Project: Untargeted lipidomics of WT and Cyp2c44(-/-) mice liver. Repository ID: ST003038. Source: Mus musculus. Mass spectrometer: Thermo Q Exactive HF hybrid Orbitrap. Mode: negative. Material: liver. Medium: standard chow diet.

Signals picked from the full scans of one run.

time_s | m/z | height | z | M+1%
371 | 398.3361 | 1.8e5 | - | -
372 | 455.3753 | 1.2e6 | 1 | 31
372 | 357.2656 | 4.9e5 | - | -
372 | 325.2763 | 2.7e5 | - | -
373 | 360.2686 | 8.8e5 | - | -
373 | 370.2964 | 4.6e5 | - | -
373 | 227.2022 | 3.8e5 | - | -
373 | 248.9608 | 3.8e5 | - | -
373 | 314.2790 | 3.1e5 | - | -
373 | 362.2658 | 3.0e5 | - | -
373 | 239.0927 | 2.3e5 | - | -
373 | 892.5545 | 1.2e5 | - | -
374 | 585.3584 | 1.4e6 | - | -
374 | 576.3323 | 5.0e5 | - | -
374 | 417.3151 | 4.3e5 | - | -
374 | 890.5415 | 2.2e5 | - | -
374 | 239.1292 | 1.1e5 | - | -
375 | 416.3179 | 7.0e5 | - | -
375 | 642.3610 | 4.7e5 | - | -
376 | 850.5983 | 2.5e5 | - | -
378 | 558.3339 | 1.1e6 | - | -
378 | 565.0094 | 1.1e6 | - | -
378 | 571.7435 | 1.0e6 | - | -
378 | 383.3547 | 8.1e5 | 1 | 30
378 | 229.1447 | 1.4e5 | - | -
379 | 469.3535 | 6.6e5 | - | -
379 | 750.4932 | 6.6e5 | 1 | 41
379 | 443.3373 | 4.6e5 | - | -
380 | 631.4735 | 1.4e6 | 1 | 44
380 | 758.4616 | 1.2e6 | - | -
380 | 299.2239 | 6.5e5 | - | -
380 | 450.2988 | 4.2e5 | - | -
380 | 368.2811 | 2.9e5 | - | -
380 | 542.3281 | 2.7e5 | - | -
380 | 453.2863 | 2.5e5 | - | -
380 | 495.4416 | 2.5e5 | - | -
380 | 1159.7147 | 2.2e5 | - | -
380 | 769.5473 | 1.8e5 | - | -
380 | 442.3987 | 1.6e5 | - | -
381 | 371.2210 | 6.2e5 | - | -
381 | 706.3917 | 5.7e5 | - | -
381 | 872.5303 | 4.8e5 | - | -
382 | 463.3800 | 1.4e6 | 1 | 29
382 | 439.3438 | 6.3e5 | - | -
382 | 719.3810 | 3.8e5 | - | -
382 | 341.1612 | 2.4e5 | - | -
382 | 381.3015 | 2.4e5 | - | -
382 | 285.2439 | 2.3e5 | - | -
382 | 802.4879 | 2.3e5 | - | -
382 | 654.5030 | 1.6e5 | - | -
383 | 666.3995 | 1.2e6 | 1 | 37
383 | 553.4484 | 1.2e6 | - | -
383 | 652.3840 | 1.1e6 | 1 | 38
383 | 313.2757 | 1.1e6 | - | -
383 | 295.2288 | 1.0e6 | - | -
383 | 537.4171 | 7.6e5 | 1 | 37
383 | 583.4566 | 7.1e5 | 1 | 45
383 | 595.4581 | 6.2e5 | - | -
383 | 635.4916 | 5.9e5 | - | -
383 | 259.1189 | 5.8e5 | - | -
383 | 611.4536 | 5.5e5 | - | -
383 | 582.3413 | 5.4e5 | - | -
383 | 470.3935 | 5.1e5 | - | -
383 | 473.2829 | 4.3e5 | - | -
383 | 621.4736 | 4.3e5 | 1 | 46
383 | 637.4308 | 3.8e5 | - | -
383 | 441.3962 | 3.6e5 | - | -
383 | 413.3279 | 2.6e5 | - | -
383 | 624.4921 | 2.5e5 | - | -
383 | 723.5416 | 2.5e5 | - | -
383 | 241.0722 | 2.2e5 | - | -
383 | 571.4575 | 2.2e5 | - | -
383 | 528.4360 | 2.1e5 | - | -
383 | 217.0719 | 2.0e5 | - | -
383 | 707.5100 | 2.0e5 | - | -
383 | 397.2963 | 1.9e5 | - | -
383 | 519.2809 | 1.8e5 | - | -
383 | 725.5572 | 1.8e5 | - | -
383 | 487.2183 | 1.7e5 | - | -
383 | 711.5413 | 1.6e5 | - | -
383 | 455.3385 | 1.5e5 | - | -
384 | 465.2990 | 1.3e6 | - | -
384 | 342.2475 | 1.1e6 | - | -
384 | 1003.6743 | 6.5e5 | 1 | 51
384 | 657.4900 | 5.0e5 | - | -
384 | 357.3020 | 4.5e5 | - | -
384 | 311.2599 | 4.5e5 | - | -
384 | 343.2499 | 4.1e5 | - | -
384 | 707.5462 | 2.1e5 | - | -
384 | 666.5038 | 2.1e5 | - | -
384 | 663.5195 | 2.0e5 | - | -
384 | 668.5189 | 1.9e5 | - | -
386 | 477.7058 | 1.1e6 | - | -
386 | 482.9353 | 1.1e6 | - | -
386 | 283.2641 | 3.9e5 | - | -
386 | 983.6105 | 3.7e5 | - | -
387 | 480.1069 | 8.4e5 | - | -
387 | 325.2753 | 7.5e5 | - | -
387 | 784.4776 | 6.5e5 | - | -
388 | 455.4118 | 1.3e6 | 1 | 41
388 | 285.2437 | 1.3e6 | - | -
388 | 669.5304 | 1.2e6 | - | -
388 | 483.4060 | 1.1e6 | 1 | 30
388 | 493.3901 | 1.0e6 | 1 | 35
388 | 427.2709 | 9.2e5 | - | -
388 | 370.2687 | 8.9e5 | - | -
388 | 987.6432 | 8.0e5 | - | -
388 | 375.1666 | 8.0e5 | - | -
388 | 611.4889 | 6.6e5 | - | -
388 | 480.2573 | 6.0e5 | - | -
388 | 343.1402 | 5.3e5 | - | -
388 | 521.4213 | 5.2e5 | - | -
388 | 303.1096 | 4.6e5 | - | -
388 | 627.4835 | 4.5e5 | - | -
388 | 285.0985 | 4.1e5 | - | -
388 | 480.3749 | 3.9e5 | - | -
388 | 259.0825 | 3.7e5 | - | -
388 | 445.2088 | 3.4e5 | - | -
388 | 722.4615 | 3.4e5 | - | -
388 | 582.4457 | 3.2e5 | - | -
388 | 227.0929 | 3.2e5 | - | -
388 | 341.1249 | 3.2e5 | - | -
388 | 399.3125 | 3.1e5 | - | -
388 | 229.0720 | 3.0e5 | - | -
388 | 419.2294 | 2.8e5 | - | -
388 | 363.1672 | 2.8e5 | - | -
388 | 247.1189 | 2.3e5 | - | -
389 | 434.2947 | 1.3e6 | - | -
389 | 658.3908 | 1.3e6 | 1 | 48
389 | 231.9319 | 1.3e6 | - | -
389 | 593.4788 | 1.2e6 | 1 | 40
389 | 439.3086 | 1.2e6 | - | -
389 | 321.2441 | 1.1e6 | - | -
389 | 535.4375 | 1.1e6 | 1 | 47
389 | 565.4476 | 9.7e5 | - | -
389 | 858.4773 | 9.2e5 | 1 | 51
389 | 329.1612 | 8.6e5 | - | -
389 | 513.4170 | 8.3e5 | - | -
389 | 475.2918 | 8.2e5 | - | -
389 | 345.1560 | 7.8e5 | - | -
389 | 403.1980 | 7.8e5 | - | -
389 | 419.1935 | 7.5e5 | - | -
389 | 317.1249 | 7.5e5 | - | -
389 | 265.1482 | 7.4e5 | - | -
389 | 331.1406 | 7.1e5 | - | -
389 | 457.3179 | 6.9e5 | - | -
389 | 387.2034 | 6.9e5 | - | -
389 | 315.1458 | 6.9e5 | - | -
389 | 527.4323 | 6.6e5 | - | -
389 | 527.3235 | 6.4e5 | - | -
389 | 327.2912 | 6.2e5 | - | -
389 | 359.1720 | 6.1e5 | - | -
389 | 447.2250 | 6.1e5 | - | -
389 | 301.1302 | 6.1e5 | - | -
389 | 433.2081 | 5.5e5 | - | -
389 | 361.1510 | 5.5e5 | - | -
389 | 625.4687 | 5.4e5 | 1 | 40
389 | 441.3589 | 5.3e5 | - | -
389 | 311.1693 | 5.3e5 | - | -
389 | 477.2357 | 5.0e5 | - | -
389 | 503.3231 | 4.8e5 | - | -
389 | 614.3457 | 4.8e5 | - | -
389 | 459.2245 | 4.7e5 | - | -
389 | 466.1673 | 4.6e5 | - | -
389 | 431.2289 | 4.4e5 | - | -
389 | 431.1929 | 4.4e5 | - | -
389 | 391.1981 | 4.4e5 | - | -
389 | 679.5145 | 4.4e5 | 1 | 63
389 | 299.1875 | 4.3e5 | - | -
389 | 417.2135 | 4.3e5 | - | -
389 | 423.3482 | 4.3e5 | - | -
389 | 297.1538 | 4.2e5 | - | -
389 | 347.1720 | 4.2e5 | - | -
389 | 387.1667 | 4.2e5 | - | -
389 | 695.5103 | 4.1e5 | - | -
389 | 299.1506 | 4.1e5 | - | -
389 | 333.1564 | 4.1e5 | - | -
389 | 303.1458 | 4.0e5 | - | -
389 | 331.1767 | 4.0e5 | - | -
389 | 329.1251 | 4.0e5 | - | -
389 | 375.2032 | 3.9e5 | - | -
389 | 475.2191 | 3.9e5 | - | -
389 | 373.1511 | 3.9e5 | - | -
389 | 333.1199 | 3.8e5 | - | -
389 | 533.4221 | 3.7e5 | - | -
389 | 301.0935 | 3.7e5 | - | -
389 | 447.1879 | 3.6e5 | - | -
389 | 461.2041 | 3.6e5 | - | -
389 | 651.4847 | 3.4e5 | - | -
389 | 293.1791 | 3.4e5 | - | -
389 | 309.1741 | 3.4e5 | - | -
389 | 243.1240 | 3.3e5 | - | -
389 | 415.1981 | 3.3e5 | - | -
389 | 315.1094 | 3.3e5 | - | -
389 | 383.3173 | 3.3e5 | - | -
389 | 429.2136 | 3.2e5 | - | -
389 | 563.4321 | 3.2e5 | - | -
389 | 674.4037 | 3.2e5 | - | -
389 | 577.4475 | 3.1e5 | - | -
389 | 289.0935 | 3.1e5 | - | -
